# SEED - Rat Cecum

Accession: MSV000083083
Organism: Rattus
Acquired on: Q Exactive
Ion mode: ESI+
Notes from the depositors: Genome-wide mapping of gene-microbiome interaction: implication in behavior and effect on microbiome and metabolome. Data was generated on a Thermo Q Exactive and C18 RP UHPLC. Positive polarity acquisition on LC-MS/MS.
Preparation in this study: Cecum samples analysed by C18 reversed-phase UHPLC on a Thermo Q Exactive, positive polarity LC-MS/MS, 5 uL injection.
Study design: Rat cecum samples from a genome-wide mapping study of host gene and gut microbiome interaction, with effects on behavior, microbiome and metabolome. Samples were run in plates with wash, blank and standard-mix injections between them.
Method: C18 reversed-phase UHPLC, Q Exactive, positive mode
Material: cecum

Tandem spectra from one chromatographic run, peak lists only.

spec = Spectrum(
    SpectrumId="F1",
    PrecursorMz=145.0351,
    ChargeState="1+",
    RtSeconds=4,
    ms2={84.960: 103, 97.008: 96, 121.966: 134, 122.019: 999, 126.956: 46}
)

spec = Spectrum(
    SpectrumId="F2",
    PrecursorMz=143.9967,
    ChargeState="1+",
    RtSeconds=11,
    ms2={84.960: 999, 97.007: 110, 102.970: 189, 120.023: 247, 120.981: 51, 121.966: 101, 122.019: 712}
)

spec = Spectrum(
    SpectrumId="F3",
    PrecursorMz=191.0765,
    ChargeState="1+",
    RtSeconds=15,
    ms2={62.982: 378, 74.060: 17, 122.924: 137, 147.003: 63, 148.965: 23, 173.030: 46, 174.014: 287, 174.998: 218, 191.077: 999}
)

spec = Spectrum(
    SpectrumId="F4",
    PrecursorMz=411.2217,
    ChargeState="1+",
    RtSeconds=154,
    ms2={70.066: 112, 72.081: 202, 84.081: 96, 86.097: 191, 120.081: 82, 231.243: 51, 308.194: 74, 354.200: 68, 411.221: 999}
)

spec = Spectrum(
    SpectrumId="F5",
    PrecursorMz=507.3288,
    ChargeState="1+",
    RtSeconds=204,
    ms2={70.065: 149, 86.097: 285, 277.221: 74, 408.261: 82, 473.310: 78, 474.266: 80, 476.155: 84, 507.328: 999}
)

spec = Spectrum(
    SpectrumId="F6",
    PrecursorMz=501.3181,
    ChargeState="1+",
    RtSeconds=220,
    ms2={53.983: 227, 84.038: 247, 86.096: 999}
)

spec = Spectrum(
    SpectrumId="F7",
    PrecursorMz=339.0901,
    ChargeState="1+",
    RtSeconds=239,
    ms2={87.977: 94, 90.977: 999, 271.102: 506, 272.105: 57, 293.085: 95, 311.095: 109}
)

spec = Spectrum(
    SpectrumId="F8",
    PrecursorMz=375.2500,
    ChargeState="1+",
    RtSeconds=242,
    ms2={64.978: 32, 200.932: 21, 291.768: 23, 356.266: 32, 375.251: 999}
)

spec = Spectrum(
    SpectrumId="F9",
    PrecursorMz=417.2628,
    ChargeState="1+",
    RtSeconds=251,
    ms2={93.070: 123, 107.085: 457, 119.085: 127, 121.101: 149, 133.101: 142, 135.080: 268, 151.075: 264, 241.121: 331, 273.148: 249, 353.247: 117, 363.233: 284, 381.242: 999, 399.253: 709, 417.267: 566}
)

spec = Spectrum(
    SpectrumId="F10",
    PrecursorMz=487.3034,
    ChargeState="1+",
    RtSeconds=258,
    ms2={60.511: 40, 134.901: 55, 201.516: 61, 401.589: 55, 469.293: 198, 487.299: 999}
)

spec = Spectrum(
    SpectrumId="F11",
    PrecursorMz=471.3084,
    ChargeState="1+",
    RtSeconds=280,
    ms2={431.276: 999, 471.309: 600}
)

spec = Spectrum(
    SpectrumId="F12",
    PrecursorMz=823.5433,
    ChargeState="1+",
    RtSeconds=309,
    ms2={103.999: 57, 105.848: 73, 186.858: 61, 280.139: 54, 431.246: 695, 449.258: 999, 450.260: 109, 585.308: 66, 617.737: 68}
)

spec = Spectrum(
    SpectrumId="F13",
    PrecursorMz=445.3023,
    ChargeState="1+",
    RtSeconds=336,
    ms2={119.085: 233, 135.080: 83, 221.217: 60, 273.869: 53, 445.303: 999}
)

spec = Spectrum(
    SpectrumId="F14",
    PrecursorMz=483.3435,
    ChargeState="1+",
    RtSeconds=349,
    ms2={54.986: 18, 59.050: 28, 82.100: 22, 126.011: 21, 154.136: 26, 184.073: 125, 445.245: 34, 483.346: 999}
)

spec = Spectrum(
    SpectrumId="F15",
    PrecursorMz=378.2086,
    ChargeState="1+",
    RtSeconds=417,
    ms2={66.015: 44, 72.937: 49, 84.930: 47, 123.044: 111, 182.900: 57, 242.770: 51, 335.166: 392, 337.182: 999, 338.185: 82, 355.194: 478}
)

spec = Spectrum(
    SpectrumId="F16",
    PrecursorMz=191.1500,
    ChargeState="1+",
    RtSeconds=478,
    ms2={97.056: 41, 148.112: 999, 174.128: 79, 191.154: 983}
)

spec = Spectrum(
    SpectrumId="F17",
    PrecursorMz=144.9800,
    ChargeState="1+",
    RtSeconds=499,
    ms2={62.929: 182, 103.955: 121, 121.966: 999}
)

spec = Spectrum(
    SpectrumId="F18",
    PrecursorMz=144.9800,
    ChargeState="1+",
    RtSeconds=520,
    ms2={62.929: 195, 103.955: 130, 121.966: 999}
)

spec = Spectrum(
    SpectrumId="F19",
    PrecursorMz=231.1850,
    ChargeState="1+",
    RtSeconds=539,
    ms2={153.802: 71, 231.185: 999}
)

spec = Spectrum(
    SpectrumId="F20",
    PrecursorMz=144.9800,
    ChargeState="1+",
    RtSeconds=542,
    ms2={62.929: 210, 103.955: 129, 121.966: 999}
)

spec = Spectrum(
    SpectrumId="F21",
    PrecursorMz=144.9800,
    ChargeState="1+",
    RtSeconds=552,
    ms2={62.929: 204, 103.955: 137, 121.966: 999}
)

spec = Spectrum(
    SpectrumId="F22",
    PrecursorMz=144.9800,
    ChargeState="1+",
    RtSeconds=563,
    ms2={62.929: 187, 103.955: 115, 121.966: 999}
)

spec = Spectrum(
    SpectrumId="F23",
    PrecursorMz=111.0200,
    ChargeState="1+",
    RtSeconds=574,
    ms2={70.065: 553, 83.061: 307, 87.004: 298, 88.004: 999}
)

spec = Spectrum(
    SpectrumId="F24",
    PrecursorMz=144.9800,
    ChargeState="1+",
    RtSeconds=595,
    ms2={62.929: 165, 103.955: 115, 121.966: 999}
)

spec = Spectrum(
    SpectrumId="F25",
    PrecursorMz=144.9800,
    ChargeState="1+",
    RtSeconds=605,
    ms2={62.929: 222, 103.955: 132, 121.966: 999}
)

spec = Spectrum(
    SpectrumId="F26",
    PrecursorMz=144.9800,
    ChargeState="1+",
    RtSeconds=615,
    ms2={62.929: 162, 103.955: 116, 121.966: 999}
)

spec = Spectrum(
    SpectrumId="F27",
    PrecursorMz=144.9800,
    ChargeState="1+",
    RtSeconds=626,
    ms2={62.929: 184, 103.955: 131, 121.966: 999}
)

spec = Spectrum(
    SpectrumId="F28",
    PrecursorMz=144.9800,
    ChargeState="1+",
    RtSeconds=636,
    ms2={62.929: 186, 103.956: 128, 121.966: 999}
)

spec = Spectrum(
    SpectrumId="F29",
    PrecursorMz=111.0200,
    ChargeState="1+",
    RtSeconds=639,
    ms2={70.065: 999, 99.086: 490}
)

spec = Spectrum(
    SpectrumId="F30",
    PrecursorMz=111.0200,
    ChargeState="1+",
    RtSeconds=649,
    ms2={70.065: 999, 71.898: 420}
)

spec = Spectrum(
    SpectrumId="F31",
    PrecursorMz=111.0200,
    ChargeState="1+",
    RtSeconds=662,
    ms2={70.065: 999, 78.037: 469, 79.899: 447, 93.060: 432}
)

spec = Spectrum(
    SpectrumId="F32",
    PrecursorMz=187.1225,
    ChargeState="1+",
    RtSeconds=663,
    ms2={58.953: 28, 60.956: 36, 73.976: 35, 88.021: 32, 187.122: 999}
)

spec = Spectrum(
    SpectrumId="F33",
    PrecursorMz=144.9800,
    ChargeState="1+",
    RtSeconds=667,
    ms2={62.929: 202, 103.955: 133, 121.966: 999}
)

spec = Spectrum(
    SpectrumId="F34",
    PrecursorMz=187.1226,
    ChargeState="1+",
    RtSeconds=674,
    ms2={51.908: 27, 88.022: 55, 107.878: 30, 123.977: 37, 187.122: 999}
)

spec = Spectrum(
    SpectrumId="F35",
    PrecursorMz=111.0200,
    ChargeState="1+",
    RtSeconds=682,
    ms2={70.065: 999}
)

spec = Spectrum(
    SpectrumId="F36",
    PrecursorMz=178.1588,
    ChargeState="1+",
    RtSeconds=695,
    ms2={134.096: 21, 178.159: 999}
)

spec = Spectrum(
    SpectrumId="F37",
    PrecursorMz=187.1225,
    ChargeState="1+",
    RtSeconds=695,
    ms2={102.888: 35, 127.032: 36, 157.878: 41, 187.123: 999}
)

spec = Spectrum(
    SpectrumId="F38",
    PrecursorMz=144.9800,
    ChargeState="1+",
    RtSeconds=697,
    ms2={62.929: 191, 103.955: 126, 121.966: 999}
)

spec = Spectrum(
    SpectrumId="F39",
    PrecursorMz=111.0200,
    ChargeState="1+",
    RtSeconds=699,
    ms2={51.952: 458, 70.065: 999, 82.102: 496}
)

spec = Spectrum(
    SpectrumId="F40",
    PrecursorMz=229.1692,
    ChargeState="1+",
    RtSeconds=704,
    ms2={103.924: 42, 200.131: 46, 211.126: 78, 229.170: 999}
)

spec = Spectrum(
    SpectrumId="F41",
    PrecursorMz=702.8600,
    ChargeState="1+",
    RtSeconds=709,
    ms2={90.977: 665, 158.964: 738, 226.951: 999, 362.926: 103}
)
